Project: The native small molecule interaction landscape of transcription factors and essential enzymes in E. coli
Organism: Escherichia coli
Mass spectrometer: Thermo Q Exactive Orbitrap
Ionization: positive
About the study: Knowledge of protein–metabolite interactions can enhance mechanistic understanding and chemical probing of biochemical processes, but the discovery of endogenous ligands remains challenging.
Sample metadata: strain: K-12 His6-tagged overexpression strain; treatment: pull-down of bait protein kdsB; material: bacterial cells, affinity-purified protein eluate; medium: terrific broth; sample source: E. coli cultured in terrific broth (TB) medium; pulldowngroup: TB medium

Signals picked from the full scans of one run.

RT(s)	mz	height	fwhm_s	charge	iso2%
388	321.183	2.0e6	82	1	-
388	209.201	2.1e5	18	-	-
388	397.136	6.8e4	15	-	-
390	359.134	7.3e4	13	-	-
391	323.181	6.6e4	15	-	-
394	365.147	3.4e5	62	-	-
395	220.246	1.4e5	34	-	-
395	218.189	1.1e5	16	-	-
395	483.382	1.0e5	22	-	-
395	180.097	9.6e4	45	-	-
395	118.081	6.8e4	16	-	-
396	367.148	5.3e5	68	1	40
396	118.087	2.7e5	10	-	-
399	118.155	2.9e5	5	-	-
399	362.132	8.3e4	9	-	-
399	121.130	6.7e4	11	-	-
400	458.338	4.1e5	5	-	-
400	319.167	2.6e5	69	-	-
400	297.212	1.9e5	49	-	-
401	293.243	9.6e4	54	-	-
401	397.111	6.8e4	26	-	-
401	317.219	6.7e4	21	-	-
403	361.149	3.0e5	62	-	-
403	363.147	1.8e5	44	-	-
403	265.363	1.4e5	57	-	-
403	1067.415	9.3e4	16	-	-
404	366.149	2.3e5	54	-	-
405	425.376	2.9e6	6	1	-
405	441.371	6.0e5	9	-	-
405	118.088	5.1e5	25	-	-
405	265.135	1.9e5	50	-	-
405	186.110	8.4e4	34	-	-
406	401.108	7.7e4	34	-	-
408	403.109	1.3e5	32	-	-
408	400.110	9.2e4	21	-	-
408	445.125	7.9e4	32	-	-
409	534.354	2.0e5	6	-	-
411	651.389	8.1e4	5	-	-
413	381.127	1.1e5	46	-	-
413	533.397	8.4e4	6	-	-
414	116.143	2.6e6	50	1	-
414	578.380	3.5e5	6	1	-
415	192.174	1.3e5	49	-	-
415	118.225	8.7e4	37	-	-
416	118.156	5.5e5	21	-	-
416	155.154	1.4e5	61	-	-
416	379.127	8.0e4	16	-	-
417	220.246	1.2e5	12	-	-
417	378.128	8.2e4	7	-	-
419	622.406	2.2e5	6	-	-
419	329.246	8.4e4	16	-	-
421	547.413	1.2e5	11	-	-
422	323.181	9.1e4	11	-	-
425	364.148	3.0e5	62	-	-
427	218.189	7.9e4	17	-	-
429	343.295	1.1e6	6	-	-
429	460.410	8.3e5	6	-	-
429	444.415	4.1e5	9	-	-
429	561.428	1.3e5	5	-	-
431	1067.353	1.5e5	413	-	-
431	468.331	1.3e5	60	-	-
432	265.131	1.3e5	53	-	-
434	203.243	1.2e5	17	-	-
435	469.403	2.3e8	6	1	3
435	485.397	5.4e7	6	1	3
435	501.392	2.0e7	6	1	4
435	501.408	7.6e6	7	1	11
435	517.402	1.9e6	7	1	-
435	533.397	8.7e5	8	1	-
435	523.374	4.6e5	8	1	-
436	441.370	4.3e5	5	-	-
436	390.264	3.2e5	5	-	-
436	789.528	2.8e5	5	-	-
436	475.613	1.7e5	5	-	-
436	507.379	1.7e5	6	-	-
436	513.407	1.1e5	11	-	-
437	710.458	1.5e5	8	-	-
438	118.088	6.6e5	20	-	-
440	488.299	1.7e6	6	1	-
440	526.276	5.8e5	4	-	-
440	409.161	5.8e5	4	-	-
440	754.485	1.7e5	5	-	-
440	425.376	1.3e5	14	-	-
440	365.133	1.2e5	40	-	-
441	525.428	1.3e6	5	1	-
441	235.332	5.5e5	5	-	-
441	798.510	1.8e5	6	-	-
441	842.538	1.3e5	6	-	-
441	293.243	1.1e5	7	-	-
441	255.219	1.0e5	7	-	-
442	531.418	2.8e6	7	1	-
442	600.446	2.6e5	5	-	-
443	515.423	1.2e7	7	1	4
443	547.413	1.8e6	7	1	-
443	569.394	1.7e5	6	-	-
444	483.418	2.8e5	7	-	-
444	688.498	1.2e5	6	-	-
447	381.127	1.1e5	17	-	-
449	118.157	8.6e5	33	-	-
449	164.143	1.4e5	13	-	-
452	477.379	1.5e6	5	1	-
452	493.374	3.9e5	5	-	-
453	529.439	5.1e7	7	1	5
453	545.433	1.3e7	7	1	4
453	488.313	8.8e5	4	1	-
453	513.428	6.4e5	8	-	-
453	583.410	5.8e5	7	1	-
453	450.300	1.3e5	5	-	-
454	561.428	8.8e6	7	1	6
454	497.433	2.5e6	7	1	-
454	532.437	6.2e5	7	-	-
454	371.326	3.7e5	5	-	-
454	564.429	9.1e4	6	-	-
455	488.441	3.7e5	5	-	-
456	516.331	2.1e6	5	1	-
456	532.326	4.9e5	5	-	-
456	121.130	1.7e5	20	-	-
456	293.243	1.1e5	13	-	-
458	689.533	7.3e5	5	-	-
458	118.160	1.2e5	7	-	-
458	265.363	1.1e5	29	-	-
459	733.559	6.6e5	5	-	-
459	235.143	4.0e5	35	-	-
459	597.426	2.3e5	8	-	-
459	534.400	1.1e5	13	-	-
460	543.454	1.2e7	8	1	5
460	559.449	3.4e6	8	1	6
460	575.444	3.2e6	8	1	-
460	822.613	1.8e5	5	-	-
461	118.158	6.8e5	13	-	-
461	235.334	4.7e5	30	-	-
461	546.455	2.0e5	5	-	-
461	518.406	1.0e5	17	-	-
462	117.987	1.7e5	13	-	-
464	141.107	1.3e5	16	-	-
465	541.460	3.2e6	5	1	-
465	557.454	7.6e5	5	-	-
465	573.449	6.5e5	5	-	-
465	105.138	1.4e5	36	-	-
466	503.400	1.7e5	23	-	-
468	677.537	1.5e6	5	1	-
468	709.526	8.2e5	5	1	-
468	693.532	6.3e5	5	-	-
470	585.486	3.2e6	5	1	-
470	601.480	7.6e5	4	-	-
470	232.087	1.7e5	14	-	-
470	1067.410	1.1e5	7	-	-
471	118.088	8.3e5	8	-	-
471	292.274	1.9e5	20	-	-
472	242.283	1.5e7	12	1	-
472	257.219	3.4e6	44	1	-
472	525.465	9.7e5	5	-	-
472	487.405	2.0e5	28	-	-
472	118.151	1.9e5	22	-	-
472	353.207	1.9e5	98	-	-
472	118.020	1.7e5	16	-	-
472	249.253	1.4e5	14	-	-
473	629.512	1.1e6	5	-	-
473	118.156	9.2e5	8	-	-
473	661.502	4.7e5	5	-	-
475	279.264	5.0e5	22	-	-
475	121.130	1.4e5	24	-	-
477	118.089	9.4e5	10	-	-
477	235.140	5.8e5	29	-	-
477	333.205	1.9e5	33	-	-
477	877.776	1.3e5	124	-	-
479	120.132	1.6e5	12	-	-
479	518.311	1.1e5	18	-	-
479	390.285	1.0e5	10	-	-
483	199.216	1.3e5	34	-	-
485	319.168	7.5e4	6	-	-
486	118.068	9.2e4	12	-	-
488	516.473	3.3e5	7	-	-
489	118.091	1.7e5	13	-	-
489	240.222	1.4e5	12	-	-
496	118.095	1.9e5	14	-	-
497	118.156	1.1e6	13	-	-
497	297.216	1.8e5	14	-	-
497	292.180	1.2e5	5	-	-
497	182.190	1.1e5	8	-	-
498	748.555	5.3e5	5	1	-
498	792.581	4.4e5	5	-	-
499	244.290	6.7e5	23	-	-
499	704.529	5.7e5	6	1	-
499	720.524	5.1e5	5	-	-
499	660.503	4.0e5	8	1	-
499	676.498	2.8e5	5	-	-
499	625.554	2.1e5	16	-	-
499	808.576	1.8e5	6	-	-
501	632.472	3.2e5	6	-	-
501	186.221	1.7e5	17	-	-
502	118.087	7.1e5	13	-	-
502	487.392	2.6e5	20	-	-
503	242.284	4.6e7	21	1	-
503	1176.788	2.4e6	6	-	-
503	1148.756	1.8e6	6	1	30
503	1220.814	1.4e6	6	-	-
503	1192.783	1.4e6	6	1	46
503	1221.840	1.3e6	6	1	30
503	1236.808	1.0e6	5	1	-
503	1264.840	9.9e5	5	-	-
503	824.578	8.2e5	4	-	-
503	1309.894	7.7e5	6	1	-
503	1266.877	7.5e5	6	1	-
503	1280.833	7.4e5	5	1	-
503	1308.867	5.9e5	5	-	-
503	1353.918	5.1e5	5	1	63
503	1324.861	4.7e5	4	-	-
503	1352.891	3.7e5	5	-	-
503	1397.945	3.5e5	6	-	-
503	1441.968	2.2e5	5	-	-
503	841.576	1.7e5	5	-	-
504	1000.683	5.6e6	5	1	13
504	1044.709	5.0e6	5	1	-
504	956.657	4.8e6	5	1	22
504	1088.735	4.3e6	5	1	-
504	912.631	4.0e6	5	1	17
504	1016.677	3.3e6	5	1	17
504	1132.761	3.2e6	6	-	-
504	972.651	2.9e6	5	1	19
504	1060.704	2.7e6	6	1	25
504	868.604	2.6e6	5	1	-
504	1104.730	2.6e6	6	1	24
504	928.625	1.7e6	5	1	-
504	884.599	9.8e5	5	1	-
504	1178.824	9.7e5	6	1	-
504	1134.794	8.4e5	5	1	-
505	319.191	2.0e5	15	-	-
506	938.675	4.4e5	7	-	-
506	1102.751	4.3e5	5	-	-
506	1119.748	3.1e5	7	-	-
506	1146.775	2.9e5	5	-	-
506	1015.702	2.4e5	5	-	-
508	894.649	1.2e6	7	1	-
508	910.645	7.6e5	5	-	-
508	1058.724	5.0e5	6	-	-
508	1074.719	4.7e5	6	1	-
508	970.673	4.5e5	6	1	-
508	926.646	4.2e5	4	1	-
508	1030.692	3.5e5	4	-	-
508	1162.770	3.4e5	6	-	-
508	954.670	3.2e5	5	-	-
508	1206.796	1.9e5	5	-	-
509	806.597	4.1e6	6	1	-
509	850.623	2.1e6	6	1	-
509	866.618	1.4e6	6	1	-
510	762.571	6.5e6	6	1	19
510	822.592	2.3e6	7	1	13
510	118.155	5.2e5	6	-	-
510	487.405	3.1e5	26	-	-
510	749.558	2.5e5	5	-	-
511	718.545	1.1e7	5	1	12
511	734.540	7.6e6	5	1	11
511	778.566	5.2e6	6	1	14
511	301.215	9.2e5	21	-	-
511	704.530	9.0e5	6	-	-
511	223.254	6.6e5	22	-	-
511	655.381	5.7e5	5	-	-
511	285.172	5.3e5	37	-	-
511	238.246	5.1e5	22	-	-
511	504.391	1.7e5	8	-	-
512	674.519	1.3e7	5	1	10
512	690.514	7.4e6	5	1	11
512	646.488	5.3e6	6	1	7
512	660.503	1.1e6	5	-	-
512	616.477	9.2e5	6	-	-
512	595.379	8.0e5	6	-	-
512	639.406	6.8e5	6	-	-
513	630.493	6.5e6	7	1	12
513	602.461	2.2e6	7	1	-
513	118.156	1.7e6	9	-	-
513	235.331	1.1e6	14	-	-
513	572.451	6.6e5	6	-	-
513	611.354	6.2e5	8	-	-
513	450.320	2.7e5	14	-	-
515	586.466	2.8e6	5	1	-
515	558.436	1.4e6	6	-	-
515	567.328	8.1e5	7	-	-
515	523.302	6.7e5	5	-	-
515	507.328	6.0e5	5	-	-
515	269.185	5.3e5	38	-	-
515	551.354	3.8e5	5	-	-
515	514.410	2.7e5	6	-	-
516	532.422	2.0e5	38	-	-
516	240.222	1.4e5	8	-	-
517	333.205	4.2e5	19	-	-
517	121.130	1.9e5	8	-	-
518	118.259	3.3e5	30	-	-
519	235.142	1.2e6	26	-	-
520	118.088	1.8e6	20	-	-
520	501.406	6.8e5	8	-	-
520	732.560	6.7e5	7	-	-
520	748.555	3.7e5	9	-	-
520	776.586	3.1e5	10	-	-
522	285.289	5.7e5	9	-	-
523	644.508	3.7e5	8	-	-
524	518.311	1.6e5	8	-	-
525	317.210	7.1e5	34	-	-
525	660.503	2.7e5	7	-	-
526	925.738	6.9e5	31	-	-
526	688.534	5.0e5	8	-	-
526	898.719	3.6e5	21	1	-
526	307.258	2.8e5	15	-	-
526	782.609	2.4e5	8	-	-
529	298.346	5.0e5	31	-	-
529	502.413	2.1e5	29	-	-
529	155.154	2.1e5	9	-	-
529	765.577	1.8e5	9	-	-
530	118.157	1.9e6	20	-	-
530	807.621	1.3e6	20	1	23
530	235.334	1.3e6	27	-	-
530	924.735	1.2e6	19	-	-
530	792.628	6.6e5	27	-	-
530	781.605	5.4e5	12	-	-
531	754.419	5.0e6	5	1	-
531	503.400	4.9e5	21	-	-
531	833.635	2.7e5	13	-	-
532	738.424	6.5e6	5	1	-
534	234.855	2.6e5	8	-	-
538	156.078	1.8e6	8	-	-
538	118.157	1.7e6	6	-	-
538	791.625	1.2e6	31	-	-
538	172.132	3.1e5	24	-	-
538	817.641	3.1e5	10	-	-
539	118.090	1.1e6	6	-	-
539	487.392	2.6e5	19	-	-
540	821.635	4.0e5	28	1	-
541	765.609	4.0e5	19	-	-
541	938.750	3.5e5	9	-	-
543	118.088	1.8e6	7	-	-
543	118.094	3.2e5	10	-	-
543	222.148	2.2e5	13	-	-
544	118.151	3.6e5	38	-	-
544	164.143	2.2e5	7	-	-
546	235.621	2.7e5	9	-	-
548	118.259	3.3e5	60	-	-
548	632.527	3.0e5	8	-	-
551	118.096	3.5e5	12	-	-
551	405.277	2.8e5	16	-	-
552	752.543	2.4e5	6	-	-
553	544.457	2.0e5	7	-	-
554	806.645	2.6e5	30	-	-
554	504.391	1.7e5	9	-	-
555	118.087	1.2e6	9	-	-
555	118.148	4.0e5	9	-	-
555	199.217	2.7e5	55	-	-
556	118.157	1.7e6	8	-	-
556	518.406	2.2e5	7	-	-
558	140.104	3.0e6	5	-	-
558	156.078	2.2e6	5	-	-
558	257.218	9.6e5	5	-	-
558	805.640	5.5e5	28	-	-
558	118.082	3.0e5	15	-	-
559	282.238	1.9e5	13	-	-
560	235.144	1.0e6	6	-	-
562	121.130	2.8e5	19	-	-
563	118.089	1.8e6	21	-	-
565	518.311	2.2e5	8	-	-
566	118.094	3.5e5	8	-	-
566	164.143	2.2e5	19	-	-
567	235.335	1.0e6	25	-	-
567	166.086	4.4e5	21	-	-
567	118.163	2.0e5	6	-	-
567	208.132	1.9e5	16	-	-
569	235.139	8.5e5	8	-	-
569	822.638	2.3e5	9	-	-
571	118.157	1.6e6	14	-	-
574	156.078	1.7e6	9	-	-
574	181.105	1.7e5	14	-	-
575	120.132	2.2e5	9	-	-
576	235.621	2.2e5	8	-	-
578	249.253	2.8e5	10	-	-
578	117.988	2.2e5	9	-	-
580	173.165	2.1e5	12	-	-
581	159.149	1.9e5	8	-	-
581	171.149	1.8e5	7	-	-
583	118.150	2.8e5	13	-	-
587	235.329	3.2e5	10	-	-
588	208.132	1.6e5	13	-	-
589	313.320	1.4e6	13	1	-
591	166.086	2.5e5	17	-	-
591	547.433	1.7e5	12	-	-
593	518.311	1.7e5	19	-	-
